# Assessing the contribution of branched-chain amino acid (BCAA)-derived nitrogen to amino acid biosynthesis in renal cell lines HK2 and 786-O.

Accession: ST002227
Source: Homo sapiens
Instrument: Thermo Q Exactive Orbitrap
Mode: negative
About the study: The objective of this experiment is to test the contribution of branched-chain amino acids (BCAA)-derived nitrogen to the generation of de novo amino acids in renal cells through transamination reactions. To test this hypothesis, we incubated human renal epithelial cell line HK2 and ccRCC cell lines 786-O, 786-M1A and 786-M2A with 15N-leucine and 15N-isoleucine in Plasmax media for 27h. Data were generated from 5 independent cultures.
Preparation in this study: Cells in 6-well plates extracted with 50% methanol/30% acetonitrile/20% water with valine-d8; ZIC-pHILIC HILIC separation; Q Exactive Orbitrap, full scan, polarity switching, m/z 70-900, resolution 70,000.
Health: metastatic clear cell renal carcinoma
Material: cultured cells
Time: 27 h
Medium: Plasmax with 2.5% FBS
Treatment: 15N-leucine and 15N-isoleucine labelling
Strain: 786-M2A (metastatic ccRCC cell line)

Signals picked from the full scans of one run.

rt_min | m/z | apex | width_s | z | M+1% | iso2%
3.70 | 338.036 | 3.3e5 | 14 | 1 | 13 | -
3.70 | 111.020 | 2.7e5 | 8 | - | - | -
3.70 | 125.900 | 2.4e5 | 25 | - | - | -
3.70 | 219.166 | 7.5e4 | 12 | - | - | -
3.70 | 310.028 | 6.7e4 | 14 | - | - | -
3.70 | 303.095 | 6.1e4 | 14 | - | - | -
3.72 | 91.040 | 1.2e5 | 18 | - | - | -
3.72 | 94.993 | 5.6e4 | 16 | - | - | -
3.77 | 315.095 | 1.2e5 | 16 | - | - | -
3.77 | 215.837 | 7.7e4 | 19 | - | - | -
3.79 | 255.981 | 9.1e4 | 23 | - | - | -
3.83 | 128.030 | 6.4e4 | 13 | - | - | -
3.83 | 94.993 | 6.2e4 | 13 | - | - | -
3.83 | 93.019 | 5.1e4 | 169 | - | - | -
3.85 | 129.038 | 6.5e5 | 21 | - | - | -
3.85 | 183.082 | 5.3e5 | 5 | - | - | -
3.85 | 213.012 | 3.4e5 | 21 | - | - | -
3.85 | 125.900 | 2.2e5 | 8 | - | - | -
3.85 | 126.905 | 1.2e5 | 25 | - | - | -
3.85 | 361.945 | 5.2e4 | 22 | - | - | -
3.87 | 302.000 | 3.6e5 | 22 | - | - | -
3.87 | 279.059 | 9.3e4 | 15 | - | - | -
3.87 | 212.017 | 6.3e4 | 17 | - | - | -
3.87 | 199.133 | 5.3e4 | 189 | - | - | -
3.90 | 111.020 | 5.2e5 | 12 | 1 | 5 | -
3.90 | 190.009 | 9.7e4 | 21 | - | - | -
3.90 | 217.082 | 8.6e4 | 19 | - | - | -
3.92 | 155.009 | 5.9e5 | 22 | - | - | -
3.92 | 112.017 | 1.3e5 | 19 | - | - | -
3.94 | 150.017 | 2.9e5 | 22 | - | - | -
3.94 | 156.006 | 1.5e5 | 18 | - | - | -
3.94 | 140.986 | 8.6e4 | 19 | - | - | -
3.94 | 379.977 | 8.5e4 | 14 | - | - | -
3.94 | 295.973 | 6.3e4 | 23 | - | - | -
3.96 | 125.900 | 2.2e5 | 8 | - | - | -
3.96 | 235.082 | 1.1e5 | 23 | - | - | -
3.98 | 178.815 | 3.6e5 | 49 | - | - | -
3.98 | 222.764 | 2.7e5 | 38 | - | - | -
3.98 | 176.817 | 2.3e5 | 49 | - | - | -
3.98 | 224.762 | 2.0e5 | 30 | - | - | -
3.98 | 180.812 | 1.6e5 | 54 | - | - | -
4.02 | 220.766 | 1.3e5 | 43 | - | - | -
4.02 | 131.090 | 8.9e4 | 8 | - | - | -
4.05 | 138.019 | 6.4e5 | 17 | - | - | -
4.05 | 98.024 | 2.8e5 | 32 | - | - | -
4.05 | 219.186 | 9.4e4 | 176 | - | - | -
4.07 | 154.947 | 6.0e5 | 27 | - | - | -
4.07 | 129.092 | 4.7e5 | 27 | - | - | -
4.07 | 144.030 | 8.5e4 | 26 | - | - | -
4.09 | 141.923 | 1.4e5 | 116 | - | - | -
4.09 | 103.015 | 7.9e4 | 13 | - | - | -
4.09 | 126.019 | 5.0e4 | 26 | - | - | -
4.11 | 208.028 | 1.7e5 | 22 | - | - | -
4.11 | 177.033 | 1.2e5 | 60 | - | - | -
4.13 | 98.024 | 2.9e5 | 76 | - | - | -
4.13 | 125.900 | 2.6e5 | 10 | - | - | -
4.13 | 223.797 | 5.5e4 | 165 | - | - | -
4.15 | 277.144 | 5.5e4 | 123 | - | - | -
4.17 | 123.902 | 7.8e5 | 141 | - | - | -
4.17 | 285.157 | 1.9e5 | 16 | - | - | -
4.17 | 132.867 | 1.5e5 | 53 | - | - | -
4.17 | 134.864 | 9.2e4 | 53 | - | - | -
4.17 | 187.072 | 8.5e4 | 23 | - | - | -
4.17 | 306.048 | 6.4e4 | 14 | - | - | -
4.20 | 85.029 | 2.1e5 | 15 | - | - | -
4.20 | 215.066 | 1.1e5 | 45 | - | - | -
4.20 | 168.027 | 9.5e4 | 25 | - | - | -
4.20 | 104.035 | 7.8e4 | 25 | - | - | -
4.20 | 216.061 | 7.8e4 | 40 | - | - | -
4.20 | 343.012 | 6.2e4 | 13 | - | - | -
4.20 | 227.071 | 5.9e4 | 47 | - | - | -
4.20 | 300.119 | 5.1e4 | 18 | - | - | -
4.22 | 231.023 | 2.9e5 | 29 | 1 | 8 | -
4.22 | 320.010 | 2.0e5 | 25 | 1 | 16 | -
4.22 | 240.143 | 1.0e5 | 194 | - | - | -
4.22 | 219.207 | 5.3e4 | 21 | - | - | -
4.24 | 305.049 | 3.4e5 | 39 | - | - | -
4.24 | 284.160 | 1.8e5 | 16 | - | - | -
4.24 | 171.076 | 1.8e5 | 42 | - | - | -
4.24 | 119.035 | 5.3e4 | 39 | - | - | -
4.26 | 85.029 | 2.2e5 | 36 | - | - | -
4.28 | 125.900 | 2.2e5 | 9 | - | - | -
4.28 | 160.061 | 1.5e5 | 21 | - | - | -
4.28 | 189.040 | 1.2e5 | 23 | - | - | -
4.28 | 202.108 | 5.7e4 | 26 | - | - | -
4.31 | 124.991 | 2.3e5 | 22 | - | - | -
4.31 | 109.052 | 5.9e4 | 106 | - | - | -
4.33 | 154.947 | 6.9e5 | 17 | - | - | -
4.33 | 152.035 | 2.2e5 | 101 | - | - | -
4.33 | 239.059 | 1.2e5 | 226 | - | - | -
4.33 | 334.026 | 7.8e4 | 17 | - | - | -
4.33 | 301.071 | 6.9e4 | 191 | - | - | -
4.35 | 94.993 | 6.5e4 | 14 | - | - | -
4.37 | 170.996 | 4.9e5 | 45 | - | - | -
4.39 | 167.979 | 6.5e4 | 21 | - | - | -
4.39 | 311.168 | 5.2e4 | 116 | - | - | -
4.41 | 129.092 | 4.5e5 | 9 | 1 | 11 | -
4.41 | 102.056 | 2.2e5 | 122 | - | - | -
4.44 | 76.970 | 2.3e5 | 57 | - | - | -
4.44 | 117.928 | 7.1e4 | 126 | - | - | -
4.46 | 178.071 | 3.1e5 | 18 | 1 | 7 | -
4.46 | 125.900 | 2.6e5 | 30 | - | - | -
4.46 | 116.071 | 2.4e5 | 19 | - | - | -
4.48 | 154.947 | 7.3e5 | 13 | - | - | -
4.48 | 170.996 | 5.1e5 | 66 | - | - | -
4.50 | 138.019 | 6.9e5 | 5 | - | - | -
4.50 | 129.092 | 4.2e5 | 6 | - | - | -
4.50 | 304.052 | 2.4e5 | 35 | - | - | -
4.50 | 170.079 | 1.1e5 | 21 | - | - | -
4.52 | 194.905 | 8.0e5 | 150 | - | - | -
4.52 | 174.954 | 2.6e5 | 119 | - | - | -
4.52 | 96.977 | 2.4e5 | 153 | - | - | -
4.52 | 80.917 | 1.7e5 | 40 | - | - | -
4.52 | 78.919 | 1.4e5 | 64 | - | - | -
4.52 | 214.070 | 1.1e5 | 54 | - | - | -
4.52 | 283.163 | 6.4e4 | 14 | - | - | -
4.52 | 147.029 | 5.4e4 | 89 | - | - | -
4.54 | 156.066 | 8.8e4 | 117 | - | - | -
4.57 | 267.073 | 6.5e4 | 17 | - | - | -
4.59 | 94.992 | 5.1e4 | 5 | - | - | -
4.61 | 168.049 | 8.8e4 | 205 | - | - | -
4.65 | 116.928 | 5.3e5 | 120 | - | - | -
4.67 | 94.993 | 6.2e4 | 13 | - | - | -
4.69 | 76.970 | 2.3e5 | 8 | - | - | -
4.69 | 302.116 | 9.3e4 | 14 | - | - | -
4.69 | 219.163 | 8.6e4 | 45 | - | - | -
4.69 | 301.120 | 6.8e4 | 14 | - | - | -
4.69 | 163.896 | 5.1e4 | 36 | - | - | -
4.69 | 94.977 | 5.0e4 | 10 | - | - | -
4.72 | 100.040 | 6.2e4 | 78 | - | - | -
4.72 | 273.882 | 5.6e4 | 55 | - | - | -
4.74 | 138.019 | 6.7e5 | 5 | - | - | -
4.74 | 105.936 | 6.5e5 | 53 | - | - | -
4.74 | 233.021 | 1.1e5 | 18 | - | - | -
4.76 | 188.036 | 1.4e5 | 17 | - | - | -
4.76 | 113.035 | 1.1e5 | 35 | - | - | -
4.76 | 319.076 | 9.2e4 | 13 | - | - | -
4.76 | 232.025 | 8.8e4 | 18 | - | - | -
4.78 | 322.008 | 2.1e5 | 22 | 1 | 14 | -
4.78 | 121.050 | 7.7e4 | 16 | - | - | -
4.80 | 173.957 | 4.0e5 | 117 | - | - | -
4.80 | 96.984 | 6.6e4 | 208 | - | - | -
4.82 | 138.019 | 6.9e5 | 13 | - | - | -
4.82 | 157.025 | 1.8e5 | 31 | - | - | -
4.82 | 233.923 | 1.3e5 | 103 | - | - | -
4.82 | 292.891 | 7.3e4 | 59 | - | - | -
4.82 | 158.022 | 5.1e4 | 30 | - | - | -
4.84 | 183.082 | 2.3e5 | 5 | - | - | -
4.84 | 272.882 | 1.7e5 | 142 | - | - | -
4.84 | 177.091 | 1.0e5 | 232 | - | - | -
4.84 | 377.982 | 5.4e4 | 39 | - | - | -
4.87 | 102.056 | 2.0e5 | 16 | - | - | -
4.87 | 206.046 | 7.4e4 | 187 | - | - | -
4.93 | 85.029 | 2.1e5 | 13 | - | - | -
4.93 | 310.901 | 1.2e5 | 112 | - | - | -
4.95 | 154.947 | 7.3e5 | 23 | - | - | -
5.02 | 129.092 | 4.9e5 | 19 | - | - | -
5.02 | 167.057 | 9.9e4 | 207 | - | - | -
5.04 | 151.026 | 7.7e5 | 23 | 1 | 5 | -
5.04 | 265.056 | 2.8e5 | 24 | 1 | 13 | -
5.04 | 436.992 | 1.4e5 | 32 | - | - | -
5.04 | 195.905 | 1.3e5 | 125 | - | - | -
5.06 | 225.064 | 8.7e5 | 22 | 1 | 12 | -
5.06 | 285.093 | 1.0e5 | 19 | - | - | -
5.06 | 203.071 | 8.4e4 | 9 | - | - | -
5.06 | 476.984 | 8.2e4 | 32 | - | - | -
5.08 | 154.947 | 7.4e5 | 8 | - | - | -
5.08 | 138.019 | 6.9e5 | 9 | - | - | -
5.08 | 283.077 | 2.3e5 | 30 | - | - | -
5.08 | 215.022 | 1.3e5 | 27 | - | - | -
5.08 | 451.135 | 1.2e5 | 17 | 1 | 31 | -
5.08 | 204.079 | 7.6e4 | 18 | - | - | -
5.08 | 411.089 | 5.9e4 | 97 | - | - | -
5.10 | 331.028 | 2.4e5 | 27 | - | - | -
5.10 | 377.047 | 2.1e5 | 15 | 1 | 16 | -
5.10 | 164.035 | 1.7e5 | 125 | - | - | -
5.10 | 222.097 | 1.5e5 | 19 | - | - | -
5.10 | 513.109 | 8.8e4 | 18 | - | - | -
5.10 | 414.169 | 6.3e4 | 22 | - | - | -
5.10 | 424.171 | 5.8e4 | 17 | - | - | -
5.12 | 429.153 | 2.4e5 | 15 | 1 | 28 | -
5.12 | 102.056 | 2.1e5 | 26 | - | - | -
5.12 | 116.050 | 1.5e5 | 21 | - | - | -
5.12 | 579.081 | 8.2e4 | 18 | 1 | 29 | -
5.12 | 110.024 | 6.0e4 | 213 | - | - | -
5.14 | 288.059 | 1.9e5 | 23 | - | - | -
5.14 | 473.117 | 1.1e5 | 18 | 1 | 28 | -
5.14 | 180.033 | 8.8e4 | 24 | - | - | -
5.14 | 94.993 | 5.8e4 | 23 | - | - | -
5.14 | 142.066 | 5.5e4 | 21 | - | - | -
5.17 | 205.089 | 5.8e4 | 13 | - | - | -
5.19 | 138.019 | 6.6e5 | 12 | - | - | -
5.21 | 154.947 | 6.6e5 | 15 | - | - | -
5.21 | 125.900 | 2.5e5 | 27 | - | - | -
5.21 | 76.970 | 2.2e5 | 8 | - | - | -
5.21 | 80.917 | 1.7e5 | 37 | - | - | -
5.21 | 135.970 | 1.6e5 | 103 | - | - | -
5.21 | 219.183 | 8.9e4 | 73 | - | - | -
5.21 | 542.956 | 6.4e4 | 32 | - | - | -
5.23 | 371.020 | 1.5e5 | 31 | - | - | -
